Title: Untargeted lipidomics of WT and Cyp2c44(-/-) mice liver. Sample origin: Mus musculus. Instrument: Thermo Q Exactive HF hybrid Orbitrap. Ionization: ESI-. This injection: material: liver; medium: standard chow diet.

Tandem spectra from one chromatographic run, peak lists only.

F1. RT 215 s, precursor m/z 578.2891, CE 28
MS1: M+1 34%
59.014 [56]
61.988 [125]
78.958 [89]
100.934 [48]
101.025 [43]
112.986 [50]
121.149 [31]
152.996 [999]
194.023 [42]
214.026 [145]
250.049 [68]
268.058 [41]
283.243 [118]
300.977 [69]
327.235 [187]
465.765 [39]
578.289 [920]

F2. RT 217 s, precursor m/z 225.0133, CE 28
57.035 [24]
68.995 [352]
71.049 [31]
87.009 [29]
110.859 [18]
112.986 [999]
137.097 [40]
163.112 [36]
181.088 [22]
181.123 [36]
201.944 [20]
207.103 [28]
218.022 [35]

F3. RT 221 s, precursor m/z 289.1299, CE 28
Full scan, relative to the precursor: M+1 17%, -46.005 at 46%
57.035 [534]
58.006 [225]
59.014 [717]
68.995 [328]
73.029 [298]
87.009 [710]
97.030 [276]
97.066 [670]
99.045 [317]
109.941 [241]
112.986 [749]
113.062 [238]
158.977 [296]
174.956 [589]
185.082 [479]
188.977 [211]
214.885 [505]
289.132 [999]

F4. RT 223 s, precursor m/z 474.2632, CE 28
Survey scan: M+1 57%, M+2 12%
59.014 [21]
61.988 [49]
78.959 [79]
100.934 [20]
112.986 [58]
120.912 [14]
140.012 [31]
158.974 [20]
196.039 [106]
196.093 [15]
212.992 [82]
214.048 [18]
269.095 [49]
277.183 [26]
277.218 [999]
278.221 [76]
300.947 [23]
300.981 [33]
429.303 [106]
474.263 [538]

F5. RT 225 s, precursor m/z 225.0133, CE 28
68.995 [301]
87.009 [38]
102.914 [19]
112.986 [999]
137.097 [37]
181.123 [36]
181.160 [37]
207.102 [32]
214.037 [37]
214.061 [45]
216.043 [17]

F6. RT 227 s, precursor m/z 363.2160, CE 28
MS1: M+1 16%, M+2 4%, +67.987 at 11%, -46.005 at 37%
61.988 [51]
91.011 [41]
97.066 [35]
100.933 [49]
158.978 [107]
195.139 [154]
217.271 [40]
246.124 [65]
248.933 [36]
277.218 [207]
279.987 [38]
295.229 [999]
296.231 [63]
317.210 [250]
363.213 [694]

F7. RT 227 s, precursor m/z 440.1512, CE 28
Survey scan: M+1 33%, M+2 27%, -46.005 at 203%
61.988 [187]
99.926 [979]
100.934 [999]
112.986 [216]
115.921 [510]
116.929 [237]
144.923 [386]
214.831 [281]
214.851 [126]
278.320 [118]
300.950 [168]
360.140 [177]
377.142 [141]
395.154 [357]

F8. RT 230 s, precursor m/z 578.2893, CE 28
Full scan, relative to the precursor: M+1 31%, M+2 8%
57.035 [76]
61.988 [308]
78.959 [165]
100.934 [93]
105.031 [67]
112.986 [93]
152.996 [999]
176.887 [57]
213.116 [64]
250.049 [149]
283.244 [64]
300.961 [77]
327.233 [176]
578.289 [804]

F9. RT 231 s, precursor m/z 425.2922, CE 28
59.014 [702]
61.988 [416]
68.995 [403]
87.009 [438]
99.926 [676]
112.986 [598]
255.196 [535]
379.180 [999]

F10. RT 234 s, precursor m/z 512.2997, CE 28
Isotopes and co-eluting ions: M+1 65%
59.014 [167]
82.977 [98]
83.050 [122]
87.009 [130]
88.107 [111]
112.986 [286]
227.202 [999]
255.917 [104]
300.960 [427]
300.995 [105]
452.277 [748]

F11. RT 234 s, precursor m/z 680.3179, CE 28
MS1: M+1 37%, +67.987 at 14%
61.988 [13]
68.995 [94]
112.986 [999]
113.011 [10]
300.977 [30]

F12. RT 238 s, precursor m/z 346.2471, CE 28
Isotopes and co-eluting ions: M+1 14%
52.049 [47]
87.009 [48]
169.087 [85]
284.247 [112]
300.982 [68]
302.220 [59]
328.239 [236]
346.247 [999]

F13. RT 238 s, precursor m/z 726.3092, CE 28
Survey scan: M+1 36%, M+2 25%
57.035 [31]
69.939 [28]
72.972 [31]
97.066 [71]
100.934 [304]
102.989 [73]
112.986 [86]
115.921 [203]
130.984 [524]
131.986 [35]
158.978 [999]
159.066 [82]
159.979 [63]
300.973 [73]
512.723 [27]
639.491 [28]

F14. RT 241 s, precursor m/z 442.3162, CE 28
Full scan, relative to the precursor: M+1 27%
59.014 [120]
68.995 [135]
69.015 [90]
99.926 [576]
100.934 [404]
112.986 [334]
115.921 [211]
116.929 [158]
144.924 [239]
174.805 [122]
253.217 [999]
257.242 [93]
300.968 [155]
332.985 [86]
397.172 [290]

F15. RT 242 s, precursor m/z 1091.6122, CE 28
78.959 [43]
111.150 [16]
140.012 [37]
196.039 [18]
214.049 [63]
217.277 [22]
229.195 [48]
283.244 [200]
284.246 [96]
327.234 [365]
328.236 [198]
470.225 [22]
524.279 [999]
524.354 [17]
524.371 [35]
525.191 [35]
525.282 [817]
526.282 [49]
605.249 [17]

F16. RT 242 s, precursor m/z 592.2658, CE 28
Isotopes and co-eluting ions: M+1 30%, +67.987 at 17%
57.035 [28]
59.014 [55]
61.988 [85]
78.959 [61]
100.934 [21]
112.986 [38]
140.012 [40]
196.038 [50]
207.986 [17]
214.049 [87]
229.197 [43]
283.244 [265]
300.958 [53]
327.234 [481]
328.237 [26]
483.275 [18]
517.430 [18]
524.185 [23]
524.279 [999]
524.371 [27]
525.284 [108]
592.265 [186]

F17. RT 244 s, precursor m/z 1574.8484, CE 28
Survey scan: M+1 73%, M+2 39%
117.748 [45]
152.254 [48]
283.244 [175]
297.579 [49]
300.954 [177]
300.993 [85]
327.234 [380]
382.366 [44]
524.197 [35]
524.278 [999]
612.714 [50]
681.424 [48]
1080.745 [48]
1391.426 [52]

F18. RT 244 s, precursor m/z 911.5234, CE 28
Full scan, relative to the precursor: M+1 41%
100.934 [15]
112.987 [15]
122.865 [12]
178.054 [11]
300.961 [17]
386.238 [999]
386.298 [21]
387.242 [77]

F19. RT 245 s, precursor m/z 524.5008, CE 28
59.014 [75]
78.959 [80]
117.072 [10]
121.102 [18]
133.102 [14]
135.119 [11]
140.012 [69]
152.996 [11]
177.165 [17]
196.038 [58]
214.049 [165]
229.196 [73]
249.186 [17]
255.210 [10]
283.243 [331]
284.247 [30]
300.946 [24]
300.986 [18]
309.220 [10]
327.141 [12]
327.234 [999]
328.237 [160]

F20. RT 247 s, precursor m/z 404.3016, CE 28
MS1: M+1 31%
53.947 [163]
76.022 [200]
87.009 [230]
227.202 [999]
281.713 [197]
300.976 [913]

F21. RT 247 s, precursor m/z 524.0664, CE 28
59.014 [70]
78.959 [57]
107.087 [11]
140.012 [50]
177.166 [22]
196.038 [36]
214.048 [129]
229.196 [49]
283.210 [23]
283.244 [321]
300.964 [15]
327.234 [999]
328.238 [28]
405.036 [11]
484.267 [13]

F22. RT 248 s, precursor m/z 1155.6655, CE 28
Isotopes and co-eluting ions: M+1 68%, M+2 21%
152.086 [34]
168.044 [50]
215.857 [41]
215.878 [57]
224.070 [167]
242.081 [77]
259.243 [98]
283.244 [166]
300.963 [57]
303.234 [999]
304.236 [84]
327.233 [342]
528.310 [800]
529.315 [74]
552.310 [931]
553.314 [99]
588.331 [558]
589.324 [52]
612.330 [559]
613.332 [69]
633.180 [36]
1017.998 [37]

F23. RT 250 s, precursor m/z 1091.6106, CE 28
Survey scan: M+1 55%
78.959 [26]
131.067 [12]
131.078 [12]
140.012 [21]
196.038 [20]
214.050 [49]
229.196 [34]
283.243 [153]
284.248 [12]
327.234 [300]
328.236 [24]
524.279 [999]
525.283 [101]

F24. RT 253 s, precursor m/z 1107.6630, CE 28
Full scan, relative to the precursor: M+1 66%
78.959 [32]
168.043 [26]
205.195 [14]
224.069 [30]
242.080 [67]
259.242 [53]
279.233 [999]
279.263 [14]
280.236 [55]
286.780 [12]
300.945 [34]
300.988 [31]
303.234 [680]
304.236 [44]
504.310 [361]
505.311 [33]
528.310 [399]
529.310 [35]
564.331 [336]
565.330 [28]
588.332 [346]
589.331 [23]

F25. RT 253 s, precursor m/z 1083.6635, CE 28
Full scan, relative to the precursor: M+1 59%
78.959 [10]
224.069 [11]
242.080 [27]
279.233 [999]
280.237 [57]
504.310 [358]
505.316 [32]
564.331 [346]
565.333 [32]

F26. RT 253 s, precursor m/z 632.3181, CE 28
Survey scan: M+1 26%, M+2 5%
68.995 [102]
112.986 [999]
113.990 [11]
279.233 [38]
632.315 [17]

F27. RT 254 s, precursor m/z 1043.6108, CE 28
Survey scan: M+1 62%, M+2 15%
78.959 [44]
140.012 [30]
196.038 [91]
214.049 [48]
229.196 [24]
283.244 [147]
284.247 [10]
303.234 [18]
327.234 [255]
328.238 [23]
500.278 [26]
524.279 [999]
525.282 [106]
1043.620 [14]

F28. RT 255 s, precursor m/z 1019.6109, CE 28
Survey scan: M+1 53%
78.959 [21]
140.012 [17]
196.039 [22]
205.197 [23]
212.949 [16]
214.049 [53]
259.244 [77]
303.234 [883]
304.237 [61]
500.279 [999]
501.283 [90]
1019.617 [18]

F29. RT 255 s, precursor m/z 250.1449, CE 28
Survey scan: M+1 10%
127.937 [6]
166.913 [7]
250.145 [999]

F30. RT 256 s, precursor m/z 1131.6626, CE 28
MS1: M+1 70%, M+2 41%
224.071 [81]
279.233 [999]
300.944 [244]
300.986 [187]
320.696 [85]
327.233 [242]
504.312 [425]
552.310 [514]
564.337 [346]
612.327 [317]
631.046 [81]

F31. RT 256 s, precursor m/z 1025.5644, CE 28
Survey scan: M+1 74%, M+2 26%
78.959 [75]
131.068 [13]
140.012 [65]
152.996 [13]
196.038 [159]
205.197 [13]
214.049 [91]
229.196 [22]
259.244 [74]
279.232 [14]
283.244 [141]
300.981 [38]
303.234 [701]
303.266 [13]
304.237 [59]
327.234 [225]
328.237 [16]
500.279 [784]
501.279 [73]
524.185 [21]
524.279 [999]
525.282 [98]

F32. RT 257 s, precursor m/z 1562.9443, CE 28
141.304 [58]
158.409 [57]
196.037 [114]
217.277 [93]
237.281 [52]
253.468 [60]
283.243 [197]
284.249 [92]
327.233 [191]
334.150 [57]
524.278 [999]
525.285 [386]
1044.608 [172]

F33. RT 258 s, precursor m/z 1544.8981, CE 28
127.247 [108]
196.039 [113]
213.256 [346]
283.243 [159]
300.961 [216]
303.233 [647]
327.233 [171]
500.279 [729]
524.279 [999]
676.745 [112]
1043.613 [160]
1089.974 [123]
1138.100 [120]

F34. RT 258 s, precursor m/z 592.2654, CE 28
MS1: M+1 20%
57.035 [26]
59.014 [45]
61.988 [97]
68.995 [35]
78.959 [97]
112.986 [81]
140.012 [48]
179.955 [24]
196.038 [259]
214.048 [58]
214.161 [75]
283.244 [178]
300.945 [33]
327.234 [327]
348.405 [31]
524.279 [999]
525.282 [81]
581.280 [27]
592.260 [150]

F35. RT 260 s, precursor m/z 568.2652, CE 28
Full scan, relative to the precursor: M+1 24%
59.014 [77]
61.988 [77]
78.959 [95]
112.986 [88]
140.012 [33]
196.038 [57]
213.108 [162]
214.050 [81]
259.243 [84]
264.010 [35]
280.238 [60]
281.241 [44]
282.240 [68]
300.974 [64]
303.234 [999]
304.237 [83]
340.791 [30]
346.752 [34]
422.418 [29]
500.280 [586]
501.283 [41]
568.262 [163]

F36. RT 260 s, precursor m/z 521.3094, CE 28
57.035 [924]
131.014 [501]
156.091 [515]
300.966 [999]
461.322 [847]

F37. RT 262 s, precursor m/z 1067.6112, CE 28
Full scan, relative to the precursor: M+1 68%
78.959 [59]
114.904 [15]
131.077 [14]
140.012 [36]
196.038 [125]
214.048 [49]
215.864 [31]
229.196 [24]
283.243 [132]
292.121 [15]
300.978 [15]
327.234 [185]
328.236 [19]
447.539 [14]
524.279 [999]
524.346 [14]
524.372 [25]
525.280 [87]

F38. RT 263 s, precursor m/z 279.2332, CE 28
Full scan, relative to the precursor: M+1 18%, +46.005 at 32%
59.014 [9]
279.233 [999]

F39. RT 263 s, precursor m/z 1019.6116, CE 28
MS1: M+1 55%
78.959 [12]
196.039 [11]
214.049 [24]
279.233 [999]
280.237 [62]
300.969 [15]
476.279 [552]
477.282 [43]
500.279 [12]

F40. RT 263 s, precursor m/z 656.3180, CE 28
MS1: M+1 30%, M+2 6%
59.014 [17]
61.988 [54]
68.995 [107]
73.883 [17]
87.009 [24]
100.934 [22]
112.986 [999]
158.976 [19]
213.000 [69]
300.969 [42]
414.329 [17]
549.967 [16]

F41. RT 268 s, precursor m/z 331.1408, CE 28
59.014 [895]
71.013 [307]
87.009 [999]
99.045 [373]
112.986 [312]
119.927 [278]
143.072 [435]
157.945 [326]
300.975 [425]
331.141 [738]

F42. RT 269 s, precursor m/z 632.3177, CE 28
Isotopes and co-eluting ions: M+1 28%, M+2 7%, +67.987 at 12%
61.988 [54]
68.995 [103]
83.970 [12]
88.040 [11]
112.962 [14]
112.986 [999]
113.989 [17]
158.976 [15]
279.233 [19]
300.968 [16]
530.846 [13]
609.751 [14]

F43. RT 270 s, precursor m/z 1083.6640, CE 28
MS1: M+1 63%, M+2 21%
78.959 [26]
152.996 [10]
168.043 [18]
214.218 [25]
224.069 [97]
242.080 [26]
279.233 [999]
280.235 [48]
504.222 [11]
504.310 [659]
505.317 [44]
564.231 [11]
564.331 [432]
565.336 [37]

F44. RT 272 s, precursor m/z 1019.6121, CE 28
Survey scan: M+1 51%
78.959 [43]
140.012 [29]
152.996 [10]
196.038 [127]
205.196 [18]
213.888 [18]
214.050 [39]
259.243 [69]
303.234 [652]
304.237 [55]
500.279 [999]
500.343 [16]
501.283 [98]
1019.602 [15]

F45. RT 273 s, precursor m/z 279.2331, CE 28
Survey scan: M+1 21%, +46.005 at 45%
83.964 [16]
279.233 [999]

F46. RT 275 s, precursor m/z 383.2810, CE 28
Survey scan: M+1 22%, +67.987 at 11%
57.035 [67]
59.014 [120]
87.009 [115]
112.986 [76]
127.035 [70]
145.098 [92]
309.244 [125]
321.279 [84]
339.291 [92]
347.259 [233]
355.282 [88]
365.267 [140]
365.312 [110]
383.277 [999]

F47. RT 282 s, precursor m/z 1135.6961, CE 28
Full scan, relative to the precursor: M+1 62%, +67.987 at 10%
91.930 [13]
152.996 [14]
212.841 [56]
242.080 [28]
299.967 [11]
300.967 [35]
305.209 [21]
305.249 [999]
305.290 [24]
306.254 [72]
453.678 [12]
530.326 [475]
530.417 [19]
531.331 [37]
590.346 [438]
591.349 [36]

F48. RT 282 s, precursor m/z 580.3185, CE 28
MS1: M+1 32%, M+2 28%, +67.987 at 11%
61.988 [47]
68.995 [32]
71.028 [26]
78.959 [29]
87.009 [41]
112.986 [82]
242.080 [31]
305.249 [999]
305.290 [27]
306.253 [47]
530.326 [461]
531.328 [44]

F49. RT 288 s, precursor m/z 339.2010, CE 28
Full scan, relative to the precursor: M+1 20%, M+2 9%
183.012 [31]
215.065 [12]
297.245 [6]
300.960 [8]
321.244 [9]
339.201 [999]

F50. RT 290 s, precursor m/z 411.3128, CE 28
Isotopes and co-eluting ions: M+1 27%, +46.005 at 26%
57.035 [401]
59.014 [999]
68.995 [384]
71.887 [315]
87.009 [570]
112.986 [625]
115.855 [383]
192.970 [378]
300.960 [581]
349.312 [737]
365.308 [601]
375.293 [405]
393.301 [953]

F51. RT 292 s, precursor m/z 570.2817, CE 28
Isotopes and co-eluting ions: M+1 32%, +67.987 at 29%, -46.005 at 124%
59.014 [30]
61.988 [76]
68.995 [47]
78.958 [28]
79.922 [22]
112.986 [87]
196.038 [38]
214.050 [43]
214.201 [83]
305.208 [30]
305.249 [999]
306.252 [90]
502.295 [412]
503.297 [48]

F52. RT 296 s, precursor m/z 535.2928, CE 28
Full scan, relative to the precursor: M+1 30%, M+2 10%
57.035 [515]
59.014 [361]
61.084 [275]
61.988 [587]
71.013 [364]
112.986 [800]
113.024 [645]
113.061 [421]
192.206 [335]
214.988 [920]
215.011 [530]
300.974 [512]
327.233 [999]
341.248 [371]
370.913 [320]

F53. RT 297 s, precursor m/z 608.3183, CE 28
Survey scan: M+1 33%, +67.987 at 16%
61.988 [50]
68.995 [61]
91.883 [11]
112.986 [999]
255.233 [59]
300.954 [35]
467.987 [13]
468.072 [14]
590.529 [14]
608.316 [19]

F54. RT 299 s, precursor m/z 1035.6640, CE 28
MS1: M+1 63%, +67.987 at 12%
87.930 [10]
158.043 [11]
242.080 [29]
255.233 [999]
255.259 [10]
256.237 [56]
300.947 [14]
300.981 [18]
360.394 [10]
480.310 [440]
481.311 [38]
540.331 [430]
541.332 [35]

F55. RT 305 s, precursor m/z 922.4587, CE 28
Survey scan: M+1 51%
69.076 [33]
71.013 [54]
78.959 [100]
93.075 [38]
99.045 [56]
101.024 [43]
125.061 [49]
140.001 [43]
140.013 [59]
142.817 [37]
158.977 [50]
196.038 [114]
247.799 [36]
255.233 [999]
256.235 [51]
300.964 [47]
452.280 [371]
674.362 [60]
689.697 [46]
793.648 [38]
922.463 [63]

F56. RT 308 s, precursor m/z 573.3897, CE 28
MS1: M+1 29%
57.035 [11]
61.988 [33]
68.995 [23]
72.072 [14]
83.962 [10]
89.086 [10]
112.986 [44]
213.111 [27]
213.136 [24]
242.080 [25]
288.293 [999]
288.321 [16]
288.332 [12]
289.296 [50]
300.974 [20]
513.370 [395]
514.373 [33]
573.391 [60]

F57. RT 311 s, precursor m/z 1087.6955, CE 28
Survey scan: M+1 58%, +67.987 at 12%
152.996 [11]
242.080 [28]
281.249 [999]
282.252 [68]
300.965 [16]
506.326 [372]
507.329 [26]
566.347 [340]
567.352 [40]

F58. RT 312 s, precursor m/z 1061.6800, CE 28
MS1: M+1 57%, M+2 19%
78.959 [21]
152.996 [14]
168.043 [15]
224.069 [62]
242.080 [37]
255.233 [657]
256.235 [32]
281.249 [999]
282.252 [56]
480.310 [449]
481.314 [29]
506.326 [379]
507.333 [30]
540.331 [313]
541.333 [24]
566.346 [402]
567.351 [36]

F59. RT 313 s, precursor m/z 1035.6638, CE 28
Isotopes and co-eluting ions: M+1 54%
78.959 [19]
152.996 [11]
168.043 [12]
224.070 [93]
242.080 [21]
255.233 [999]
256.236 [52]
480.310 [706]
481.315 [53]
540.332 [482]
541.335 [42]

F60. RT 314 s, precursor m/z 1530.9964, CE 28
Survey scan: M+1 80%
152.996 [11]
168.043 [11]
213.400 [10]
224.070 [90]
242.080 [20]
255.233 [999]
256.237 [38]
480.310 [681]
481.315 [32]
540.332 [534]
541.335 [33]
975.640 [12]
